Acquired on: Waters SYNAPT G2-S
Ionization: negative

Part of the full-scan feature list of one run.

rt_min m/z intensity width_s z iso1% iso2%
7.72 471.295 4.8e2 37 - - -
7.72 393.170 4.4e2 33 - - -
7.72 477.174 3.9e2 45 - - -
7.80 491.231 1.2e3 15 - - -
7.80 409.222 1.1e3 21 - - -
7.80 485.277 7.3e2 16 - - -
7.80 538.274 6.2e2 23 - - -
7.80 285.116 5.6e2 40 - - -
7.80 483.294 5.5e2 23 - - -
7.80 339.162 5.4e2 16 - - -
7.80 405.249 4.2e2 33 - - -
7.80 600.226 2.4e2 32 - - -
7.80 184.916 2.0e2 63 - - -
7.86 275.026 2.5e2 33 - - -
7.94 497.274 1.4e3 21 - - -
7.94 479.189 7.9e2 16 - - -
7.94 355.211 6.3e2 16 - - -
7.94 529.303 5.3e2 16 - - -
7.94 399.236 4.0e2 44 - - -
7.99 423.057 3.0e2 33 - - -
7.99 146.961 2.9e2 25 - - -
7.99 206.896 1.9e2 23 - - -
8.07 373.222 7.7e2 32 - - -
8.07 375.238 7.5e2 28 - - -
8.07 118.927 6.6e2 51 - - -
8.07 351.181 4.1e2 61 - - -
8.13 294.834 2.2e2 31 - - -
8.13 306.826 2.0e2 40 - - -
8.19 435.205 8.6e2 44 - - -
8.19 411.237 6.6e2 33 - - -
8.19 240.910 3.4e2 59 - - -
8.19 267.145 2.0e2 31 - - -
8.27 423.239 5.4e2 36 - - -
8.27 311.221 2.6e2 53 - - -
8.27 426.835 2.3e2 28 - - -
8.27 258.085 2.2e2 28 - - -
8.27 170.944 1.8e2 43 - - -
8.27 280.117 1.6e2 28 - - -
8.32 343.249 1.4e3 16 - - -
8.32 195.904 3.3e2 28 - - -
8.32 389.254 2.9e2 23 - - -
8.32 199.851 2.8e2 137 - - -
8.32 413.253 2.2e2 28 - - -
8.40 157.932 3.2e2 84 - - -
8.40 464.876 1.7e2 51 - - -
8.46 437.221 6.4e2 12 - - -
8.46 150.915 3.9e2 56 - - -
8.46 222.841 2.1e2 23 - - -
8.54 271.227 6.4e2 15 - - -
8.54 321.210 3.7e2 64 - - -
8.60 121.028 2.0e2 40 - - -
8.60 191.019 1.7e2 68 - - -
8.60 148.920 1.6e2 61 - - -
8.65 473.281 9.5e2 28 1 31 -
8.65 309.173 5.3e2 64 - - -
8.65 194.924 2.9e2 68 - - -
8.65 174.864 2.3e2 48 - - -
8.65 354.829 1.7e2 28 - - -
8.73 313.238 1.1e3 20 - - -
8.73 256.845 2.8e2 41 - - -
8.73 338.860 1.8e2 21 - - -
8.79 114.934 6.7e2 129 - - -
8.79 294.830 4.8e2 41 - - -
8.79 269.212 4.1e2 28 - - -
8.79 267.142 2.7e2 28 - - -
8.87 118.932 4.3e2 23 - - -
8.87 283.110 3.8e2 20 - - -
8.87 208.824 1.8e2 25 - - -
8.93 489.277 7.7e2 28 - - -
8.93 452.922 4.7e2 16 - - -
8.93 398.885 2.8e2 56 - - -
8.93 184.876 1.7e2 64 - - -
8.93 636.809 1.5e2 25 - - -
9.01 250.145 8.1e2 25 - - -
9.01 407.186 3.2e2 41 - - -
9.01 766.775 1.6e2 40 - - -
9.06 264.160 8.9e2 12 - - -
9.06 192.929 6.1e2 53 - - -
9.06 614.826 2.7e2 28 - - -
9.12 365.140 4.1e2 20 - - -
9.12 353.199 3.4e2 101 - - -
9.12 365.234 3.1e2 36 - - -
9.20 180.899 4.2e2 73 - - -
9.20 172.990 3.7e2 85 - - -
9.20 330.900 2.7e2 112 - - -
9.26 146.939 8.7e2 104 - - -
9.26 297.243 7.2e2 48 - - -
9.26 183.012 4.9e2 20 - - -
9.26 309.147 4.6e2 35 - - -
9.26 257.860 2.1e2 23 - - -
9.34 784.740 2.6e2 28 - - -
9.34 326.187 2.0e2 40 - - -
9.40 328.903 6.8e2 121 - - -
9.40 102.949 5.8e2 106 - - -
9.40 562.806 3.8e2 37 - - -
9.40 260.916 3.6e2 96 - - -
9.40 344.876 3.2e2 133 - - -
9.40 546.840 3.1e2 40 - - -
9.40 386.861 2.3e2 25 - - -
9.48 258.915 6.6e2 93 - - -
9.48 342.874 5.8e2 108 - - -
9.48 187.007 5.2e2 77 - - -
9.48 279.164 4.2e2 57 - - -
9.48 630.795 3.3e2 44 - - -
9.48 303.199 2.7e2 32 - - -
9.48 820.635 2.6e2 69 - - -
9.48 477.192 2.2e2 25 - - -
9.53 190.928 9.7e2 110 - - -
9.53 394.890 7.4e2 57 - - -
9.53 216.853 5.8e2 25 - - -
9.53 442.805 5.3e2 53 - - -
9.53 396.890 4.7e2 68 - - -
9.53 222.841 3.8e2 49 - - -
9.53 290.858 3.6e2 85 - - -
9.53 458.778 3.2e2 49 - - -
9.53 421.225 2.8e2 53 - - -
9.53 646.772 2.7e2 62 - - -
9.53 316.872 2.6e2 44 - - -
9.53 594.837 2.6e2 57 - - -
9.53 114.989 2.5e2 32 - - -
9.53 367.906 2.3e2 85 - - -
9.53 842.777 2.2e2 37 - - -
9.59 194.906 1.1e3 141 - - -
9.59 326.903 8.1e2 90 - - -
9.59 431.192 8.1e2 53 1 41 -
9.59 274.885 6.8e2 48 - - -
9.59 327.252 6.1e2 28 - - -
9.59 187.942 4.8e2 90 - - -
9.59 814.682 4.0e2 53 - - -
9.59 358.846 4.0e2 85 - - -
9.59 794.701 3.6e2 33 - - -
9.59 187.097 3.5e2 101 - - -
9.59 321.209 2.9e2 40 - - -
9.59 762.669 2.8e2 28 - - -
9.67 238.835 7.3e2 65 - - -
9.67 410.862 6.2e2 52 - - -
9.67 610.813 5.7e2 57 - - -
9.67 374.815 5.4e2 25 - - -
9.67 306.824 5.3e2 37 - - -
9.67 846.679 3.5e2 15 - - -
9.67 686.730 3.4e2 45 - - -
9.67 254.808 3.3e2 49 - - -
9.67 520.908 3.1e2 137 - - -
9.67 832.750 2.7e2 37 - - -
9.67 220.956 1.9e2 32 - - -
9.73 846.728 5.7e2 33 - - -
9.73 578.779 4.3e2 80 - - -
9.73 756.811 4.1e2 40 - - -
9.73 662.740 4.0e2 57 - - -
9.73 714.749 3.5e2 24 - - -
9.73 846.636 3.4e2 97 - - -
9.73 309.171 3.3e2 48 - - -
9.73 177.903 2.9e2 93 - - -
9.73 840.671 2.7e2 44 - - -
9.73 134.061 2.5e2 73 - - -
9.73 380.832 2.1e2 37 - - -
9.81 324.890 4.8e2 21 - - -
9.81 231.932 4.7e2 65 - - -
9.81 544.826 4.3e2 25 - - -
9.81 746.698 4.1e2 40 - - -
9.81 612.813 3.5e2 113 - - -
9.81 830.756 3.3e2 28 - - -
9.81 830.677 3.0e2 28 - - -
9.81 831.667 2.8e2 57 - - -
9.81 732.726 2.5e2 53 - - -
9.81 317.951 2.4e2 77 - - -
9.81 379.267 2.2e2 49 - - -
9.87 840.776 6.2e2 90 - - -
9.87 213.015 6.0e2 40 - - -
9.87 812.684 5.6e2 28 - - -
9.87 526.765 5.6e2 44 - - -
9.87 510.792 5.4e2 105 - - -
9.87 390.790 3.7e2 32 - - -
9.87 660.728 3.2e2 25 - - -
9.87 836.669 3.1e2 52 - - -
9.87 198.864 3.1e2 69 - - -
9.87 428.832 2.3e2 40 - - -
9.87 716.761 2.3e2 65 - - -
9.87 165.979 2.2e2 88 - - -
9.87 824.716 2.0e2 28 - - -
9.95 306.919 7.8e2 53 - - -
9.95 101.934 7.5e2 189 - - -
9.95 694.775 7.0e2 45 - - -
9.95 377.271 5.5e2 81 - - -
9.95 426.834 4.7e2 82 - - -
9.95 240.929 4.3e2 48 - - -
9.95 142.929 4.3e2 90 - - -
9.95 672.856 4.2e2 89 - - -
9.95 433.188 4.2e2 57 - - -
9.95 101.941 3.8e2 141 - - -
9.95 129.929 3.8e2 165 - - -
9.95 764.760 3.6e2 48 - - -
9.95 637.822 3.6e2 60 - - -
9.95 646.761 3.3e2 77 - - -
9.95 746.787 3.1e2 53 - - -
9.95 824.803 3.1e2 69 - - -
9.95 308.914 2.9e2 101 - - -
9.95 653.794 2.2e2 28 - - -
9.95 802.717 2.1e2 40 - - -
9.95 648.766 2.0e2 32 - - -
10.01 738.757 5.7e2 28 - - -
10.01 184.864 5.4e2 57 - - -
10.01 848.719 4.5e2 72 - - -
10.01 312.835 4.4e2 85 - - -
10.01 654.797 3.7e2 37 - - -
10.01 374.906 3.5e2 93 - - -
10.01 678.802 3.4e2 89 - - -
10.01 600.789 3.4e2 42 - - -
10.01 154.948 3.2e2 98 - - -
10.01 569.834 2.7e2 20 - - -
10.01 464.810 1.9e2 45 - - -
10.07 772.795 8.7e2 28 - - -
10.07 688.829 6.7e2 85 - - -
10.07 638.814 6.1e2 49 - - -
10.07 104.954 5.8e2 77 - - -
10.07 798.720 4.1e2 68 - - -
10.07 585.802 3.6e2 88 - - -
10.07 758.672 3.5e2 121 - - -
10.07 238.814 3.3e2 80 - - -
10.07 594.748 3.1e2 72 - - -
10.07 822.633 3.0e2 45 - - -
10.07 470.893 2.8e2 141 - - -
10.07 694.691 2.6e2 28 - - -
10.07 776.639 2.3e2 32 - - -
10.07 202.856 1.9e2 32 - - -
10.15 178.051 1.0e3 246 - - -
10.15 542.827 6.2e2 108 - - -
10.15 626.783 5.4e2 20 - - -
10.15 374.819 5.0e2 69 - - -
10.15 754.715 3.4e2 28 - - -
10.15 702.715 2.6e2 53 - - -
10.15 778.652 2.4e2 52 - - -
10.15 173.927 2.3e2 73 - - -
10.15 401.912 2.3e2 32 - - -
10.15 121.029 2.2e2 37 - - -
10.20 642.760 1.0e3 77 - - -
10.20 136.892 9.7e2 138 - - -
10.20 574.774 8.0e2 146 - - -
10.20 812.675 5.2e2 40 - - -
10.20 830.659 5.2e2 77 1 37 -
10.20 744.689 4.6e2 89 - - -
10.20 786.674 3.6e2 57 - - -
10.20 821.704 3.5e2 41 - - -
10.20 762.666 2.5e2 37 - - -
10.20 752.647 2.1e2 25 - - -
10.20 820.621 2.0e2 40 - - -
10.20 829.694 1.9e2 37 - - -
10.28 328.809 8.8e2 57 - - -
10.28 604.869 6.4e2 100 - - -
10.28 790.762 6.1e2 73 - - -
10.28 592.744 3.7e2 65 - - -
10.28 196.023 2.7e2 50 - - -
10.28 720.695 1.5e2 24 - - -
10.34 135.895 6.1e2 69 - - -
10.34 532.784 5.9e2 41 - - -
10.34 590.746 4.8e2 96 - - -
10.34 744.697 4.1e2 44 - - -
10.34 424.825 3.9e2 223 - - -
10.34 402.907 3.2e2 146 - - -
10.34 494.820 3.1e2 73 - - -
10.34 265.937 2.6e2 62 - - -
10.34 705.808 2.1e2 37 - - -
10.34 460.864 2.0e2 85 - - -
10.34 271.063 1.9e2 37 - - -
10.42 752.717 1.2e3 33 1 25 -
10.42 296.872 7.1e2 121 - - -
10.42 201.859 5.4e2 89 - - -
10.42 228.884 4.1e2 198 - - -
10.42 798.705 4.1e2 121 - - -
10.42 526.853 3.8e2 105 - - -
10.48 485.872 4.1e2 93 - - -
10.48 213.038 3.9e2 77 - - -
10.48 534.784 3.6e2 101 - - -
10.48 412.863 3.6e2 241 - - -
10.48 239.068 3.5e2 40 - - -
10.48 714.755 3.1e2 126 - - -
10.54 448.829 1.1e3 33 - - -
10.54 212.910 8.7e2 113 - - -
10.54 814.691 4.4e2 73 - - -
10.54 828.656 4.4e2 85 1 71 -
10.54 118.930 4.3e2 53 - - -
10.54 434.851 4.1e2 73 - - -
10.54 760.674 3.7e2 40 - - -
10.54 730.726 3.5e2 97 - - -
10.54 417.881 2.4e2 40 - - -
10.54 340.199 2.1e2 17 - - -
10.62 836.682 1.1e3 60 - - -
10.62 778.735 1.0e3 85 - - -
10.62 602.773 5.6e2 48 - - -
10.62 141.923 5.0e2 32 - - -
10.62 157.012 4.9e2 98 - - -
10.62 737.752 3.7e2 40 - - -
10.62 569.830 3.2e2 37 - - -
10.62 762.676 2.9e2 33 - - -
10.62 800.644 2.8e2 20 - - -
10.62 782.735 2.5e2 53 - - -
10.62 802.654 2.2e2 53 - - -
10.62 601.772 2.2e2 28 - - -
10.68 838.680 1.1e3 40 - - -
10.68 464.807 4.4e2 25 - - -
10.68 236.961 3.8e2 97 - - -
10.68 594.754 3.1e2 40 - - -
10.68 134.866 2.6e2 101 - - -
10.68 832.748 2.1e2 93 - - -
10.68 830.703 2.1e2 32 - - -
10.68 382.839 2.0e2 32 - - -
10.76 700.698 4.7e2 32 - - -
10.76 684.748 3.4e2 33 - - -
10.76 758.660 3.1e2 45 - - -
10.76 464.795 3.1e2 81 - - -
10.76 718.693 2.9e2 206 - - -
10.76 317.951 2.8e2 93 - - -
10.76 294.182 2.2e2 32 - - -
10.76 548.750 2.2e2 43 - - -
10.81 381.230 7.5e2 48 1 30 -
10.81 812.679 6.9e2 61 - - -
10.81 560.800 4.5e2 234 - - -
10.81 716.691 2.8e2 130 - - -
10.89 506.787 5.1e2 198 - - -
10.89 622.843 3.7e2 93 - - -
10.89 396.892 3.2e2 32 - - -
10.89 260.916 2.2e2 43 - - -
10.89 202.927 1.7e2 36 - - -
10.89 818.712 1.7e2 25 - - -
10.95 518.818 5.7e2 20 - - -
10.95 830.748 4.7e2 23 - - -
10.95 392.877 4.4e2 90 - - -
10.95 450.823 3.0e2 48 - - -
10.95 808.737 2.2e2 56 - - -
10.95 341.002 2.0e2 48 - - -
11.01 321.173 1.1e3 40 1 33 -
11.01 626.788 8.5e2 109 - - -
11.01 742.693 6.0e2 69 - - -
11.01 618.751 5.0e2 76 - - -
11.01 653.789 3.9e2 98 - - -
11.01 181.976 3.5e2 121 - - -
11.01 847.718 3.2e2 133 - - -
11.01 816.690 3.1e2 113 - - -
11.01 800.633 2.5e2 45 - - -
11.01 149.994 2.3e2 33 - - -
11.09 796.716 4.2e2 40 - - -
11.09 786.681 3.9e2 35 - - -
11.09 438.801 3.2e2 48 - - -
11.09 830.668 2.6e2 35 - - -
11.09 846.679 1.8e2 25 - - -
11.15 474.842 7.2e2 60 - - -
11.15 602.777 6.8e2 36 - - -
11.15 422.826 6.3e2 202 - - -
11.15 492.812 5.7e2 213 - - -
11.15 354.840 5.4e2 129 - - -
11.15 702.710 4.0e2 149 - - -
11.15 522.766 3.6e2 28 - - -
11.15 356.837 3.0e2 56 - - -
11.15 764.667 1.9e2 36 - - -
11.22 600.766 4.7e2 33 - - -
11.22 408.851 3.9e2 214 - - -
11.22 800.715 3.5e2 40 - - -
11.22 737.763 2.6e2 33 - - -
11.22 830.649 1.6e2 28 - - -
11.22 198.864 1.4e2 28 - - -
11.28 502.841 8.9e2 108 - - -
11.28 688.833 5.6e2 40 - - -
11.28 784.678 4.8e2 21 - - -
11.28 244.975 3.8e2 153 - - -
11.28 821.701 3.3e2 23 - - -
11.28 669.762 3.2e2 56 - - -
11.28 172.990 2.6e2 40 - - -
11.28 839.689 2.3e2 105 - - -
11.36 125.929 6.2e2 69 - - -
11.36 340.863 4.7e2 32 - - -
11.36 138.019 4.2e2 173 - - -
11.36 837.691 3.1e2 48 - - -
11.36 685.743 2.9e2 146 - - -
11.36 604.772 2.7e2 36 - - -
11.36 186.917 2.4e2 88 - - -
11.42 632.722 5.1e2 45 - - -
11.42 728.711 4.2e2 28 - - -
11.42 730.722 2.9e2 121 - - -
11.42 401.911 2.6e2 23 - - -
11.42 807.735 1.9e2 28 - - -
11.48 810.678 7.3e2 33 1 32 -
11.48 585.808 3.8e2 20 - - -
11.48 166.956 2.2e2 33 - - -
11.48 524.764 1.9e2 32 - - -
11.56 448.825 1.2e3 48 - - -
11.56 674.706 5.8e2 89 - - -
11.56 380.831 2.9e2 98 - - -
11.56 421.060 2.7e2 161 - - -
11.56 830.749 2.6e2 28 - - -
11.56 634.730 2.5e2 43 - - -
11.56 762.680 1.9e2 33 - - -
11.56 662.734 1.6e2 32 - - -
11.61 644.759 6.4e2 206 - - -
11.61 686.724 3.9e2 28 - - -
11.61 753.727 3.1e2 48 - - -
11.61 842.625 3.1e2 53 - - -
11.61 802.644 3.0e2 28 - - -
11.61 622.837 2.6e2 52 - - -
11.61 250.965 2.4e2 63 - - -
11.61 440.799 2.1e2 68 - - -
